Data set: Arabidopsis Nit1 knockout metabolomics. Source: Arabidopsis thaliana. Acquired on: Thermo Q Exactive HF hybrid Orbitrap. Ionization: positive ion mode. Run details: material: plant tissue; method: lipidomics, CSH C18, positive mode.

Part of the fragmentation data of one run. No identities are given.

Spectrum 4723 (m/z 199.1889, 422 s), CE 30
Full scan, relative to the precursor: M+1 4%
74.0967	1
100.0759	1
199.1890	100

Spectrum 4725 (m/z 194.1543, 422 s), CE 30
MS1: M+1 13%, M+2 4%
98.0599	1
104.0708	4
129.0730	2
135.0441	3
194.1541	100

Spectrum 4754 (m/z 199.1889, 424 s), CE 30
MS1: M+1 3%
74.0965	1
100.0754	1
199.1888	100

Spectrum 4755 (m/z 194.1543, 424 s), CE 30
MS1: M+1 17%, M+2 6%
98.0601	1
104.0707	3
129.0732	2
135.0443	3
194.1542	100

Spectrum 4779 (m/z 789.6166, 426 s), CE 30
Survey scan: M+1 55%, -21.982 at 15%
87.7311	3
87.7381	1
184.0734	1
789.6158	100

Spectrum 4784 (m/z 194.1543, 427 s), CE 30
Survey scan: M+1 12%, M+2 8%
98.0601	1
104.0707	3
129.0730	1
135.0443	3
194.1541	100

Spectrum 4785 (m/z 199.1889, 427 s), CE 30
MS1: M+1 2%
74.0964	1
80.9478	1
83.0855	1
100.0757	1
199.1889	100

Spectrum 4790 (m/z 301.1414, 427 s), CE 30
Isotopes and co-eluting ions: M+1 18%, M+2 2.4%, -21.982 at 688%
301.1421	100

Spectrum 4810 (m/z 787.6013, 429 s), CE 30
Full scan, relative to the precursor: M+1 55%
184.0739	1
196.8908	1
219.1781	1
787.6003	100

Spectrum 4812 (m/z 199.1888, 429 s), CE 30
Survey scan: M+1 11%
74.0965	2
80.9479	1
199.1888	100

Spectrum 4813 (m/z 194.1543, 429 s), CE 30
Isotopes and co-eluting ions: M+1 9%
98.0601	1
104.0707	3
129.0729	1
135.0443	3
194.1541	100

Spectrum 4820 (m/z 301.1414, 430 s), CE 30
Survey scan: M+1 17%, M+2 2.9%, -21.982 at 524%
219.1819	1
301.1418	100

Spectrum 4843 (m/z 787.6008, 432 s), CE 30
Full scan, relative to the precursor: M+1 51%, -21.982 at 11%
87.5072	3
87.5140	1
184.0742	1
196.8898	1
787.6003	100

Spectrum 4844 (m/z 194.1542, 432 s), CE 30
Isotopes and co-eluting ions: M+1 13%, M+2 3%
98.0597	1
104.0705	3
129.0729	1
135.0441	3
194.1541	100

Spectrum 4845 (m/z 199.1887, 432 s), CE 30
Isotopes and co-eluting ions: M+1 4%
74.0966	2
80.9479	1
100.0760	1
199.1888	100

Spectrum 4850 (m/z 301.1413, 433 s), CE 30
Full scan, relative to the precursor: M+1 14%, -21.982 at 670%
219.1667	1
301.1421	100

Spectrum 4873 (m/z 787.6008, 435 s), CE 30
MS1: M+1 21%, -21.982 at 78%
95.1203	1
184.0735	1
196.8925	1
218.0855	2
787.6010	100

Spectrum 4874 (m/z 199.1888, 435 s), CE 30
74.0965	2
100.0756	1
199.1889	100

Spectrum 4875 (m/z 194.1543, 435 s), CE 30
98.0601	1
104.0710	2
129.0732	1
135.0439	2
194.1541	100

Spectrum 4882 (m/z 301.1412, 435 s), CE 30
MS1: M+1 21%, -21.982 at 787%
106.0650	1
301.1421	100

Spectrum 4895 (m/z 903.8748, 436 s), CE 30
182.0379	93
219.1694	100
381.4146	100
426.9407	88

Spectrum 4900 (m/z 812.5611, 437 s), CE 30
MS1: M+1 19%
82.9224	16
89.0219	19
158.8203	17
184.0734	100
219.1830	27
225.8616	19

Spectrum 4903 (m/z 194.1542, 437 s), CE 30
98.0600	1
104.0707	2
129.0728	1
135.0440	3
194.1541	100

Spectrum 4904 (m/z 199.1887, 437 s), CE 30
74.0965	1
199.1888	100

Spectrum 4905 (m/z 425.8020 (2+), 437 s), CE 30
81.0699	5
86.0964	12
124.9996	5
175.1487	3
179.1432	3
184.0735	100
331.2619	8
387.2888	9
425.8017	5
667.5315	7

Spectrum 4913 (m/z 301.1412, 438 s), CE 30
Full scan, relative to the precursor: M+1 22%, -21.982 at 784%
217.9733	1
301.1421	100

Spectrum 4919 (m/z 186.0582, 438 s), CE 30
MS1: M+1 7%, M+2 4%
93.0573	1
106.0653	6
168.0478	2
186.0582	100

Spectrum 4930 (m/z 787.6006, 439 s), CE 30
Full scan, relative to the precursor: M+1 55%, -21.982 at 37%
184.0730	2
196.8908	1
196.9102	1
219.1731	1
787.6005	100

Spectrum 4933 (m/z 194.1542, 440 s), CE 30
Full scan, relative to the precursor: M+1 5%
98.0603	1
104.0706	3
129.0726	1
135.0442	3
194.1541	100

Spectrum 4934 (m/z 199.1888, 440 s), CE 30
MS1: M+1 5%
74.0966	2
100.0758	1
199.1889	100

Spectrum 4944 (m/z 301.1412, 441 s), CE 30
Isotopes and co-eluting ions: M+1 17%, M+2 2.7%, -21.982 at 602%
217.9798	1
301.1419	100

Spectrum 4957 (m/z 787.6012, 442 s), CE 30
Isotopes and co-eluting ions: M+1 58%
184.0741	1
196.8898	1
214.8473	1
787.6006	100

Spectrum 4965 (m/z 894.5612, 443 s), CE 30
500.3194	14
539.2418	63
540.2449	100
555.2239	4
556.2286	6
615.2535	10
616.2588	14
714.6396	4

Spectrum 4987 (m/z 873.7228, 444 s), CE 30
262.2530	8
460.2215	8
533.2548	19
534.2579	51
535.2610	41
593.2734	43
594.2778	100
595.2816	75
693.6588	25
711.6696	10

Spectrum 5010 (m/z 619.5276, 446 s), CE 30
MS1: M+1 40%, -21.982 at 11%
154.8740	1
619.5272	100

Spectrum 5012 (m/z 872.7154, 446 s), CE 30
459.2179	6
460.2223	10
461.2301	5
462.2367	3
533.2548	36
534.2580	54
592.2685	12
593.2745	80
594.2790	100
692.6551	4

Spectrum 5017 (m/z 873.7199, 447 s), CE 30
460.2217	7
461.2271	7
462.2350	4
533.2549	17
534.2580	45
535.2610	37
592.2682	6
593.2734	44
594.2779	100
595.2817	77

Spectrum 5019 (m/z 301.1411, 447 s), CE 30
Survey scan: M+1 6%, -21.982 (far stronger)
106.0650	1
301.1428	100

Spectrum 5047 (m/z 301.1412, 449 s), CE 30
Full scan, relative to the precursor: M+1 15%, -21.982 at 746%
106.0650	1
301.1423	100

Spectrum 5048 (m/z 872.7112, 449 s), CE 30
459.2182	5
460.2220	8
461.2308	5
462.2380	2
520.2432	2
533.2552	34
534.2581	51
592.2688	15
593.2744	84
594.2792	100

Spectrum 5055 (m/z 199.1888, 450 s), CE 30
74.0966	1
199.1888	100

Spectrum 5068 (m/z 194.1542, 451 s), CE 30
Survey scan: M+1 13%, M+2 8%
98.0601	1
104.0707	4
129.0732	1
135.0443	3
194.1541	100

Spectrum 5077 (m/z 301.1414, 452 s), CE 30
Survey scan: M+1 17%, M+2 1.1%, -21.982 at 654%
301.1420	100

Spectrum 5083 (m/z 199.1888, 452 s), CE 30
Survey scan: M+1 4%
74.0966	1
199.1889	100

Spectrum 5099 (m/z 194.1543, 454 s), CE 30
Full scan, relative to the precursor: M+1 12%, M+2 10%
98.0601	1
104.0707	3
129.0731	2
135.0440	3
194.1541	100

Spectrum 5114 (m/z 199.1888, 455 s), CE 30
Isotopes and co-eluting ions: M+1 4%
74.0964	1
80.9479	1
82.9452	1
100.0756	1
199.1888	100

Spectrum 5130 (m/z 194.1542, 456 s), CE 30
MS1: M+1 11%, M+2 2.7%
98.0600	1
104.0707	3
129.0729	1
135.0441	3
194.1541	100

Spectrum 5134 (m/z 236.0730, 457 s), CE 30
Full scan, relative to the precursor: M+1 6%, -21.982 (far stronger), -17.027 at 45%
95.0493	1
104.0707	100
105.0731	3
133.1041	11
135.0837	8
141.0004	6
143.0886	3
171.1201	19
219.0478	35
236.0707	3

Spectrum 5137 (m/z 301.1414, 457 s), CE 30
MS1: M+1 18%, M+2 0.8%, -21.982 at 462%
301.1419	100

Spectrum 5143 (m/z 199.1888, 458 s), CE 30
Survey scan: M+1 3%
74.0965	2
80.9479	1
83.0857	1
199.1889	100

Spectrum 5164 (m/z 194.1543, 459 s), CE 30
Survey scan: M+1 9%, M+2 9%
98.0605	1
104.0708	4
129.0728	2
135.0444	3
194.1541	100

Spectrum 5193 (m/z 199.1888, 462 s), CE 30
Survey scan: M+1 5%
74.0966	2
83.0855	1
100.0756	1
199.1889	100

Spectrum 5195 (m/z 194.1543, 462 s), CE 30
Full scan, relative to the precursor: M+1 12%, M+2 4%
98.0600	1
104.0707	6
129.0733	2
135.0441	3
194.1541	100

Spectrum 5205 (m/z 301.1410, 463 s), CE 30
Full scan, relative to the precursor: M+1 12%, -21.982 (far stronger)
106.0653	2
151.0758	1
219.1778	1
283.1358	1
301.1435	100

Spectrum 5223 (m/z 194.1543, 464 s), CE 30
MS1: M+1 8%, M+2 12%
98.0600	1
104.0707	4
129.0733	2
135.0441	2
194.1541	100

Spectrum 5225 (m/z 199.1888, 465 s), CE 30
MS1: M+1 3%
74.0966	1
100.0757	1
199.1889	100

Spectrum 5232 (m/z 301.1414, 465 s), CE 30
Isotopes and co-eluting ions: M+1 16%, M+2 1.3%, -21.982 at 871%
106.0654	1
301.1422	100

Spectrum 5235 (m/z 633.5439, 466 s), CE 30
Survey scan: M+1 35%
70.3905	3
70.3953	1
219.1760	1
308.2121	1
633.5430	100

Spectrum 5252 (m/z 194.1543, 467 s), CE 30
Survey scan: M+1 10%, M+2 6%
98.0598	1
104.0707	3
129.0728	1
135.0441	3
194.1541	100

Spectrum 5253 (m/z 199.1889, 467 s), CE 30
74.0965	2
80.9479	1
100.0758	1
199.1889	100

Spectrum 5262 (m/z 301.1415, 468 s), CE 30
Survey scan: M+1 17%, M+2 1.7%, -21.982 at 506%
217.9868	1
301.1419	100

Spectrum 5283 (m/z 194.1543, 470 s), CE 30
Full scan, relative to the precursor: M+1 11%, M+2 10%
98.0601	1
104.0707	3
129.0735	1
135.0444	2
194.1542	100

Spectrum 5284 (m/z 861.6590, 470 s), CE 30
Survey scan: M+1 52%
465.2828	4
861.6586	100

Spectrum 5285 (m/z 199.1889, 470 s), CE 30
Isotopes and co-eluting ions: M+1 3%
74.0967	2
100.0755	1
199.1889	100

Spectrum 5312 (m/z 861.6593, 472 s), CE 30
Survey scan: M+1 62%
465.2827	4
861.6584	100

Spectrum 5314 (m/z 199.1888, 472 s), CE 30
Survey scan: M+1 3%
74.0966	1
199.1889	100

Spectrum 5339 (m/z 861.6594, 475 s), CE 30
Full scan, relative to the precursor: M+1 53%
465.2830	6
861.6586	100

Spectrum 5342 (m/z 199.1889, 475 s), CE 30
74.0966	1
83.0855	1
199.1889	100

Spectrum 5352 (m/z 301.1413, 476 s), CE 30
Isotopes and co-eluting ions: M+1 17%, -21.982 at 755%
217.9807	1
301.1422	100

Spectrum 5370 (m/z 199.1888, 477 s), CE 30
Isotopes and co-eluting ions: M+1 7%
74.0964	1
80.9480	1
100.0758	1
199.1888	100

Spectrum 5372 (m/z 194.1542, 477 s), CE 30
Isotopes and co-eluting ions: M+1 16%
98.0599	1
104.0707	3
129.0731	2
135.0440	3
194.1540	100

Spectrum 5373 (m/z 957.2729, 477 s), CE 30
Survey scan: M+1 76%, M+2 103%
84.7395	48
85.2918	45
101.2498	49
102.3777	47
102.8210	48
136.9310	53
217.3963	100

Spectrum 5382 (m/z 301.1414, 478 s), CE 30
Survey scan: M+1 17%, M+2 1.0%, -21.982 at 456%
217.9817	1
301.1418	100

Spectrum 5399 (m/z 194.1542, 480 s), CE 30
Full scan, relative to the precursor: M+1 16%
98.0602	2
104.0708	3
129.0730	1
135.0443	3
194.1541	100

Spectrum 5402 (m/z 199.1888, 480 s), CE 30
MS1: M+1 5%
74.0965	2
80.9480	1
100.0757	1
199.1889	100

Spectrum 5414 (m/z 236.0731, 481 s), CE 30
104.0707	100
105.0731	2
133.1046	14
135.0835	11
141.0003	9
143.0886	2
159.0841	2
171.1202	20
219.0480	29
236.0719	3

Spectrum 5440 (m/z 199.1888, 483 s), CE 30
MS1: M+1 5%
74.0966	2
100.0760	1
199.1889	100

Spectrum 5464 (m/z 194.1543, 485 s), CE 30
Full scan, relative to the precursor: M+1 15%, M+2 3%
98.0603	1
104.0708	4
129.0730	2
135.0441	2
194.1542	100

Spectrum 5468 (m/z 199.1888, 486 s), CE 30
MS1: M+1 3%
74.0965	1
199.1889	100

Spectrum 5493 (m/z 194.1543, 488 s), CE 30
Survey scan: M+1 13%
98.0602	1
104.0708	3
129.0729	1
135.0443	3
194.1541	100

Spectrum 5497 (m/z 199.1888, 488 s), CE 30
74.0965	1
80.9481	1
100.0758	1
199.1889	100

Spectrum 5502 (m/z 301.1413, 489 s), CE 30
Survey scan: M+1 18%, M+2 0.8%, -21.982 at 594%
106.0653	1
301.1419	100

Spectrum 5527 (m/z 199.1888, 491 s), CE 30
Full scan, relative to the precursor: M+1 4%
74.0967	1
80.9479	1
82.9449	1
83.0856	1
100.0756	1
199.1888	100

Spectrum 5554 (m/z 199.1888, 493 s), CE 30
74.0964	2
83.0858	1
100.0755	1
199.1889	100

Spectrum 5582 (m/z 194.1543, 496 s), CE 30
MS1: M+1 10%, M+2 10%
98.0603	2
104.0707	4
129.0729	2
135.0442	3
194.1541	100

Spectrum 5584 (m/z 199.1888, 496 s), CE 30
74.0965	1
100.0755	1
199.1889	100

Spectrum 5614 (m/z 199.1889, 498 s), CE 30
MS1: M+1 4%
74.0965	2
100.0757	1
199.1889	100

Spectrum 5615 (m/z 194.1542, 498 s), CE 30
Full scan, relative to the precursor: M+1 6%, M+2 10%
98.0599	1
104.0708	4
129.0732	1
135.0440	3
194.1541	100

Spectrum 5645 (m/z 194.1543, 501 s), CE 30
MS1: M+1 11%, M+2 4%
98.0602	2
104.0706	4
129.0732	2
135.0442	3
194.1541	100

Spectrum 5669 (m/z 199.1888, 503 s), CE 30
74.0965	2
80.9478	1
199.1889	100

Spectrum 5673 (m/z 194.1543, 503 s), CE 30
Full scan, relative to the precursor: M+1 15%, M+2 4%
98.0602	1
104.0707	4
129.0735	1
135.0444	3
194.1541	100

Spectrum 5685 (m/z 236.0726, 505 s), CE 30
104.0707	100
105.0729	2
133.1046	14
135.0832	11
141.0008	8
143.0888	2
171.1200	24
219.0475	33
219.1496	3
236.0710	5

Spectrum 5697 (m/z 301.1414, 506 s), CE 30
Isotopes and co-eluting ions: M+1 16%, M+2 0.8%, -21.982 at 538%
301.1418	100

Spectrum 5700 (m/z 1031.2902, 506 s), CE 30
121.8737	63
151.0759	100
219.1530	82
227.1255	57
614.0752	70

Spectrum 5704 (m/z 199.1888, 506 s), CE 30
74.0965	1
80.9480	1
82.9449	1
83.0856	1
199.1888	100

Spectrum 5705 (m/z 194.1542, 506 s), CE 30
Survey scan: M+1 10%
98.0604	2
104.0708	3
129.0730	1
135.0441	2
194.1541	100

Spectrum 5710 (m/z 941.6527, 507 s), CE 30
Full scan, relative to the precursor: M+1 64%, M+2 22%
532.2469	6
533.2550	5
577.2462	3
591.2605	19
592.2682	21
603.3331	27
605.2766	6
662.3467	18
663.3544	76
941.6519	100

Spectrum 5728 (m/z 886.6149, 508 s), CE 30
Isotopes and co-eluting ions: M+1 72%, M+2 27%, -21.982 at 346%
282.0937	1
409.1688	1
886.6145	100

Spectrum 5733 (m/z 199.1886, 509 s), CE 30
74.0966	2
80.9479	1
82.9449	1
100.0759	1
199.1889	100

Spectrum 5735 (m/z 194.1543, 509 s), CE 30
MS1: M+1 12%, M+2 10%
98.0600	1
104.0707	2
129.0731	1
135.0444	2
194.1541	100

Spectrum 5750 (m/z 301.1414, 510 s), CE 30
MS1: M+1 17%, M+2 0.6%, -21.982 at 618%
219.1476	1
301.1421	100

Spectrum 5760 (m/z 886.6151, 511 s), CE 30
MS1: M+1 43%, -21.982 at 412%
98.5083	4
98.5161	2
219.1485	1
886.6143	100

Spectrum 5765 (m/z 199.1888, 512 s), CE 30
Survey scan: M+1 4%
74.0966	1
80.9479	1
83.0854	1
199.1889	100

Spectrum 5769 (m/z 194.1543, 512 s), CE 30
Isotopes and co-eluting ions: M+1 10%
98.0600	1
104.0710	3
129.0731	1
135.0444	2
194.1542	100

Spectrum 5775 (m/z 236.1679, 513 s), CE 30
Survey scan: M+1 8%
95.0491	2
104.0708	100
105.0727	2
133.1043	11
135.0835	9
141.0006	10
143.0886	2
171.1204	21
219.0478	34
236.1679	46

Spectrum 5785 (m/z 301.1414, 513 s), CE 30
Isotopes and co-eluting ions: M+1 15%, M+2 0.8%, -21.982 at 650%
219.1696	1
301.1421	100

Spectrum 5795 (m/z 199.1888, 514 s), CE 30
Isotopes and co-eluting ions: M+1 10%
74.0966	2
80.9478	1
199.1889	100

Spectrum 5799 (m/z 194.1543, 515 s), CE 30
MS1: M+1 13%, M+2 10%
98.0601	1
104.0708	4
129.0734	2
135.0441	3
194.1541	100

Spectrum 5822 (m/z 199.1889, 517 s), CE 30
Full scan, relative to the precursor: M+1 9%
74.0966	2
80.9478	1
83.0855	1
100.0759	1
199.1889	100

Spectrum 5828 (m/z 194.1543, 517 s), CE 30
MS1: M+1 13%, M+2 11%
98.0600	1
104.0708	4
129.0730	2
135.0442	3
194.1542	100

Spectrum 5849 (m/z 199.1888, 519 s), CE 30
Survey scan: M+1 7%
74.0965	1
80.9480	1
199.1889	100

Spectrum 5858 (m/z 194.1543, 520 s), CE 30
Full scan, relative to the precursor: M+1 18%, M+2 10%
98.0602	1
104.0707	3
129.0731	1
135.0441	3
194.1542	100

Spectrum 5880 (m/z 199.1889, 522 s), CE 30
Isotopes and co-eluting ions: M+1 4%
74.0965	1
80.9477	1
199.1888	100

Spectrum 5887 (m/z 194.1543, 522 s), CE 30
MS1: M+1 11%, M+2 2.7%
98.0599	1
104.0709	4
129.0732	1
135.0443	2
194.1541	100

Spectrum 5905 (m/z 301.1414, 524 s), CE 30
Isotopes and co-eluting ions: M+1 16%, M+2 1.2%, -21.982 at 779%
219.1805	1
301.1421	100

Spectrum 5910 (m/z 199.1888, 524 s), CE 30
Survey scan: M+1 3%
74.0966	1
80.9480	1
82.9449	1
83.0857	1
199.1889	100

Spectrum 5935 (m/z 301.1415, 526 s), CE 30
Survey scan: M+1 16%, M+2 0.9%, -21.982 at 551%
219.1877	1
301.1419	100

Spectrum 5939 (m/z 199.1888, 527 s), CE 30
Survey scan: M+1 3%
74.0964	2
80.9480	1
83.0853	1
100.0757	1
199.1889	100
